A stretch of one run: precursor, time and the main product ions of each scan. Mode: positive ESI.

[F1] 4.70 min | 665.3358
pic 120.081 / 258
pic 211.144 / 271
pic 219.149 / 307
pic 227.118 / 152
pic 233.165 / 452
pic 247.144 / 762
pic 255.113 / 202
pic 261.160 / 594
pic 302.151 / 154
pic 340.203 / 185
pic 354.182 / 266
pic 360.229 / 350
pic 368.197 / 372
pic 373.122 / 719
pic 387.102 / 157
pic 401.117 / 999
pic 402.170 / 355
pic 436.155 / 172
pic 472.190 / 442
pic 486.206 / 212
pic 500.186 / 267
pic 535.223 / 170

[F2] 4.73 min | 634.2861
pic 120.081 / 356
pic 185.165 / 126
pic 211.144 / 385
pic 213.160 / 116
pic 219.150 / 575
pic 222.113 / 121
pic 227.118 / 108
pic 233.165 / 276
pic 239.139 / 218
pic 247.144 / 999
pic 261.160 / 344
pic 273.124 / 93
pic 275.070 / 175
pic 340.203 / 108
pic 359.106 / 284
pic 360.229 / 105
pic 386.208 / 82
pic 387.102 / 249
pic 388.154 / 388
pic 394.143 / 112
pic 422.139 / 93
pic 458.175 / 102

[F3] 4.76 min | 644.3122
pic 210.092 / 106
pic 227.118 / 118
pic 244.079 / 49
pic 255.113 / 340
pic 340.202 / 248
pic 368.198 / 262
pic 373.122 / 999
pic 374.125 / 146
pic 401.117 / 480
pic 402.121 / 88
pic 453.287 / 58
pic 486.207 / 95

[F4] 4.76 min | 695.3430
pic 120.081 / 323
pic 211.144 / 358
pic 219.150 / 392
pic 222.113 / 151
pic 227.176 / 147
pic 233.165 / 460
pic 239.139 / 361
pic 245.129 / 290
pic 247.145 / 999
pic 261.160 / 924
pic 273.124 / 937
pic 340.202 / 194
pic 360.229 / 224
pic 368.198 / 380
pic 374.245 / 162
pic 386.208 / 669
pic 403.133 / 198
pic 431.128 / 277
pic 432.180 / 414
pic 499.293 / 193
pic 519.227 / 162
pic 565.234 / 145

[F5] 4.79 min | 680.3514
pic 120.081 / 201
pic 211.144 / 177
pic 233.165 / 351
pic 247.144 / 127
pic 255.113 / 283
pic 261.160 / 551
pic 262.164 / 202
pic 273.124 / 175
pic 340.202 / 371
pic 341.206 / 137
pic 368.197 / 624
pic 369.201 / 305
pic 373.122 / 764
pic 374.125 / 328
pic 401.117 / 999
pic 402.120 / 470
pic 402.169 / 135
pic 453.287 / 195
pic 486.206 / 452
pic 487.210 / 266
pic 514.201 / 245
pic 515.204 / 120

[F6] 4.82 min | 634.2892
pic 120.081 / 284
pic 185.165 / 117
pic 197.129 / 296
pic 213.160 / 112
pic 219.149 / 93
pic 225.124 / 139
pic 227.118 / 104
pic 233.165 / 766
pic 234.169 / 87
pic 247.144 / 177
pic 255.113 / 86
pic 261.160 / 999
pic 262.164 / 136
pic 275.070 / 114
pic 316.166 / 96
pic 359.106 / 244
pic 360.228 / 109
pic 374.139 / 321
pic 387.101 / 215
pic 394.144 / 139
pic 422.139 / 136
pic 555.279 / 107

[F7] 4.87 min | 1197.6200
pic 120.081 / 126
pic 197.129 / 179
pic 225.124 / 213
pic 233.165 / 477
pic 247.144 / 103
pic 261.160 / 982
pic 289.086 / 148
pic 316.166 / 170
pic 360.229 / 648
pic 373.122 / 109
pic 388.154 / 999
pic 401.117 / 231
pic 402.170 / 127
pic 436.154 / 137
pic 439.271 / 129
pic 485.277 / 190
pic 486.206 / 208
pic 501.238 / 193
pic 514.201 / 238
pic 535.222 / 156
pic 549.238 / 166
pic 648.307 / 326

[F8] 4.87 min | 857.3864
pic 233.165 / 49
pic 261.127 / 190
pic 261.160 / 80
pic 359.104 / 80
pic 731.417 / 50
pic 759.412 / 999
pic 760.415 / 306

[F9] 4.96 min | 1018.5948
pic 233.165 / 62
pic 245.129 / 81
pic 247.144 / 75
pic 261.160 / 75
pic 273.124 / 194
pic 328.202 / 151
pic 339.171 / 235
pic 340.174 / 65
pic 354.182 / 80
pic 356.197 / 257
pic 356.231 / 40
pic 367.165 / 99
pic 368.169 / 43
pic 372.192 / 164
pic 373.196 / 42
pic 384.193 / 40
pic 384.229 / 167
pic 386.208 / 53
pic 441.286 / 261
pic 469.282 / 999
pic 470.285 / 171
pic 497.277 / 76

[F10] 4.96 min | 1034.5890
pic 120.081 / 137
pic 233.165 / 402
pic 239.139 / 150
pic 245.129 / 262
pic 247.144 / 387
pic 261.160 / 545
pic 273.124 / 821
pic 338.207 / 142
pic 339.171 / 234
pic 354.182 / 351
pic 355.166 / 189
pic 360.228 / 224
pic 367.166 / 115
pic 372.192 / 999
pic 373.196 / 131
pic 384.192 / 126
pic 386.209 / 246
pic 402.203 / 296
pic 457.282 / 114
pic 469.282 / 268
pic 485.276 / 273
pic 515.287 / 191

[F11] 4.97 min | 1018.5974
pic 120.081 / 55
pic 233.165 / 114
pic 245.129 / 119
pic 247.144 / 97
pic 261.160 / 134
pic 273.124 / 335
pic 328.202 / 157
pic 339.171 / 253
pic 340.174 / 75
pic 354.182 / 115
pic 356.197 / 254
pic 360.228 / 83
pic 367.166 / 107
pic 372.192 / 288
pic 373.196 / 57
pic 384.229 / 180
pic 386.208 / 119
pic 441.287 / 244
pic 469.282 / 999
pic 470.285 / 199
pic 485.275 / 60
pic 497.276 / 90

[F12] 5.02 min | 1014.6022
pic 213.160 / 82
pic 225.124 / 106
pic 227.118 / 73
pic 233.165 / 97
pic 239.139 / 103
pic 245.129 / 303
pic 247.145 / 182
pic 261.160 / 238
pic 273.124 / 999
pic 315.207 / 95
pic 326.187 / 75
pic 338.208 / 232
pic 354.182 / 284
pic 360.229 / 369
pic 368.198 / 264
pic 372.192 / 839
pic 373.196 / 86
pic 386.208 / 788
pic 439.271 / 203
pic 457.282 / 223
pic 467.266 / 122
pic 485.277 / 455

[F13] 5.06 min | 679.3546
pic 120.081 / 177
pic 199.181 / 83
pic 211.144 / 220
pic 227.176 / 77
pic 233.165 / 435
pic 239.139 / 158
pic 255.113 / 75
pic 261.160 / 999
pic 262.164 / 97
pic 289.086 / 95
pic 316.166 / 90
pic 329.223 / 69
pic 340.202 / 106
pic 368.197 / 179
pic 373.122 / 304
pic 374.244 / 191
pic 401.117 / 406
pic 402.170 / 346
pic 436.154 / 88
pic 486.206 / 162
pic 514.201 / 79
pic 549.238 / 127

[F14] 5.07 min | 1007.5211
pic 507.258 / 999
pic 508.261 / 107
pic 523.254 / 293

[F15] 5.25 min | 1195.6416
pic 120.081 / 123
pic 211.144 / 186
pic 233.165 / 399
pic 239.139 / 206
pic 261.160 / 999
pic 289.086 / 99
pic 316.166 / 127
pic 329.223 / 95
pic 368.197 / 127
pic 373.122 / 115
pic 374.244 / 537
pic 386.208 / 213
pic 401.117 / 225
pic 402.170 / 911
pic 436.155 / 137
pic 453.287 / 136
pic 486.206 / 242
pic 499.292 / 165
pic 514.201 / 239
pic 515.254 / 150
pic 549.238 / 320
pic 662.322 / 247

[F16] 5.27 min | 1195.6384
pic 120.081 / 105
pic 211.144 / 200
pic 233.165 / 389
pic 239.139 / 180
pic 261.160 / 999
pic 289.086 / 122
pic 316.166 / 128
pic 355.166 / 110
pic 368.197 / 117
pic 373.122 / 108
pic 374.244 / 508
pic 386.208 / 207
pic 401.117 / 241
pic 402.170 / 921
pic 436.154 / 139
pic 453.286 / 135
pic 486.206 / 195
pic 499.292 / 175
pic 514.201 / 220
pic 515.253 / 134
pic 549.238 / 321
pic 662.323 / 213

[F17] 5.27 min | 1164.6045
pic 120.081 / 139
pic 211.144 / 230
pic 227.176 / 69
pic 233.165 / 491
pic 239.139 / 180
pic 261.160 / 999
pic 262.163 / 70
pic 289.086 / 111
pic 316.166 / 89
pic 329.223 / 73
pic 340.202 / 69
pic 368.197 / 89
pic 373.122 / 129
pic 374.244 / 284
pic 386.208 / 73
pic 401.117 / 237
pic 402.170 / 560
pic 436.154 / 130
pic 486.206 / 159
pic 514.201 / 115
pic 515.253 / 84
pic 549.238 / 173

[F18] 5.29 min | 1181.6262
pic 120.081 / 109
pic 211.144 / 194
pic 233.165 / 435
pic 239.139 / 175
pic 261.160 / 999
pic 289.085 / 110
pic 316.166 / 132
pic 329.223 / 83
pic 368.197 / 114
pic 373.122 / 101
pic 374.244 / 527
pic 386.208 / 113
pic 401.117 / 264
pic 402.170 / 823
pic 436.154 / 163
pic 453.287 / 99
pic 486.206 / 238
pic 499.292 / 128
pic 514.201 / 254
pic 515.254 / 171
pic 549.238 / 346
pic 662.323 / 230

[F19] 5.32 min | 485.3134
pic 120.081 / 332
pic 197.165 / 276
pic 199.181 / 133
pic 214.123 / 163
pic 225.123 / 144
pic 225.160 / 457
pic 227.118 / 136
pic 227.176 / 157
pic 233.165 / 493
pic 242.118 / 254
pic 245.129 / 884
pic 247.145 / 203
pic 255.112 / 175
pic 259.144 / 624
pic 261.160 / 644
pic 273.124 / 999
pic 327.208 / 288
pic 344.198 / 336
pic 344.233 / 153
pic 372.193 / 137
pic 372.229 / 532
pic 485.313 / 414

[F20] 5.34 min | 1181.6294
pic 120.081 / 119
pic 211.144 / 193
pic 233.165 / 400
pic 239.139 / 164
pic 261.160 / 999
pic 262.164 / 86
pic 289.086 / 122
pic 316.166 / 137
pic 368.198 / 102
pic 373.122 / 102
pic 374.244 / 558
pic 386.206 / 128
pic 401.117 / 266
pic 402.170 / 805
pic 436.154 / 151
pic 453.287 / 141
pic 486.207 / 275
pic 499.293 / 95
pic 514.201 / 261
pic 515.254 / 145
pic 549.238 / 376
pic 662.322 / 245

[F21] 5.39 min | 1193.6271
pic 120.081 / 127
pic 211.144 / 244
pic 233.165 / 395
pic 239.139 / 194
pic 261.160 / 999
pic 289.085 / 135
pic 316.165 / 234
pic 368.197 / 193
pic 373.122 / 136
pic 374.245 / 529
pic 386.208 / 110
pic 401.117 / 407
pic 402.170 / 987
pic 436.153 / 192
pic 453.286 / 111
pic 486.205 / 240
pic 499.291 / 170
pic 514.201 / 367
pic 515.253 / 178
pic 549.237 / 543
pic 634.326 / 111
pic 662.322 / 276

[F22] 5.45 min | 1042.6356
pic 120.081 / 48
pic 227.118 / 49
pic 227.176 / 50
pic 233.165 / 114
pic 239.139 / 143
pic 245.129 / 223
pic 255.113 / 48
pic 261.160 / 307
pic 273.124 / 682
pic 329.223 / 51
pic 340.202 / 90
pic 341.187 / 66
pic 352.224 / 147
pic 368.197 / 303
pic 374.244 / 206
pic 386.208 / 999
pic 387.211 / 100
pic 453.286 / 125
pic 471.297 / 115
pic 481.281 / 59
pic 499.292 / 229

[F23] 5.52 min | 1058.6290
pic 120.081 / 67
pic 227.176 / 79
pic 233.165 / 207
pic 237.124 / 60
pic 239.139 / 128
pic 245.129 / 215
pic 261.160 / 354
pic 273.124 / 651
pic 289.118 / 230
pic 340.203 / 95
pic 352.224 / 137
pic 368.197 / 292
pic 374.244 / 211
pic 384.192 / 92
pic 386.208 / 999
pic 387.211 / 74
pic 402.203 / 293
pic 453.287 / 109
pic 471.297 / 96
pic 481.282 / 65
pic 499.292 / 282
pic 537.270 / 78

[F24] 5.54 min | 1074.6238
pic 120.081 / 112
pic 197.165 / 65
pic 199.181 / 86
pic 209.129 / 182
pic 227.176 / 113
pic 233.165 / 226
pic 237.124 / 213
pic 243.113 / 87
pic 255.134 / 59
pic 261.124 / 130
pic 261.160 / 334
pic 271.108 / 91
pic 289.119 / 910
pic 356.197 / 136
pic 374.208 / 59
pic 384.192 / 321
pic 402.203 / 999
pic 403.206 / 89
pic 469.282 / 65
pic 487.292 / 61
pic 497.277 / 111
pic 515.287 / 135

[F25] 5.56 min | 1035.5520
pic 521.273 / 999
pic 522.277 / 145
pic 537.269 / 377
pic 538.272 / 52

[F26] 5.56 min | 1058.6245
pic 120.081 / 88
pic 227.175 / 94
pic 233.165 / 210
pic 237.123 / 68
pic 239.140 / 119
pic 245.129 / 229
pic 261.160 / 402
pic 273.124 / 711
pic 289.119 / 285
pic 340.202 / 105
pic 341.186 / 64
pic 352.223 / 145
pic 368.198 / 339
pic 374.245 / 196
pic 384.192 / 99
pic 386.208 / 999
pic 387.211 / 98
pic 402.203 / 275
pic 453.287 / 112
pic 471.298 / 113
pic 499.293 / 244
pic 537.269 / 116

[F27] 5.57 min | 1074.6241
pic 120.081 / 107
pic 199.181 / 79
pic 209.129 / 187
pic 227.176 / 113
pic 233.165 / 213
pic 237.124 / 222
pic 243.113 / 82
pic 261.124 / 124
pic 261.160 / 299
pic 271.108 / 105
pic 289.119 / 851
pic 290.122 / 61
pic 356.197 / 147
pic 368.218 / 60
pic 374.208 / 73
pic 384.192 / 327
pic 402.203 / 999
pic 403.206 / 80
pic 469.282 / 61
pic 487.292 / 61
pic 497.277 / 92
pic 515.287 / 129

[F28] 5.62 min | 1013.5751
pic 120.081 / 161
pic 199.181 / 82
pic 227.118 / 64
pic 227.176 / 95
pic 233.165 / 310
pic 237.124 / 66
pic 239.139 / 184
pic 245.129 / 396
pic 255.113 / 87
pic 261.124 / 68
pic 261.160 / 497
pic 271.108 / 70
pic 273.124 / 999
pic 289.118 / 398
pic 340.202 / 154
pic 352.223 / 109
pic 368.197 / 278
pic 374.244 / 84
pic 384.193 / 83
pic 386.208 / 448
pic 402.203 / 152
pic 537.269 / 135

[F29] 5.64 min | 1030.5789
pic 120.081 / 195
pic 199.181 / 120
pic 209.129 / 179
pic 227.176 / 111
pic 233.165 / 397
pic 237.124 / 196
pic 243.113 / 136
pic 245.129 / 175
pic 261.124 / 278
pic 261.160 / 426
pic 271.108 / 146
pic 273.124 / 526
pic 289.119 / 999
pic 290.122 / 195
pic 356.197 / 168
pic 368.197 / 200
pic 374.244 / 124
pic 384.192 / 218
pic 386.208 / 538
pic 402.203 / 397
pic 403.206 / 100
pic 499.293 / 89

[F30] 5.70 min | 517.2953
pic 120.081 / 405
pic 199.181 / 196
pic 227.176 / 137
pic 233.165 / 581
pic 234.169 / 179
pic 239.139 / 160
pic 245.129 / 498
pic 246.132 / 109
pic 255.113 / 111
pic 261.124 / 220
pic 261.160 / 417
pic 262.127 / 246
pic 262.164 / 126
pic 273.124 / 999
pic 274.127 / 297
pic 289.119 / 291
pic 290.122 / 367
pic 291.136 / 203
pic 340.203 / 119
pic 368.197 / 175
pic 386.208 / 243
pic 387.211 / 102

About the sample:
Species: Streptomyces sp.
MS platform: Q Exactive
Run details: time: 14 days; material: culture extract; method: C18 reversed phase, positive mode DDA, Q Exactive; medium: ISP-2 agar; extract: methanol
Data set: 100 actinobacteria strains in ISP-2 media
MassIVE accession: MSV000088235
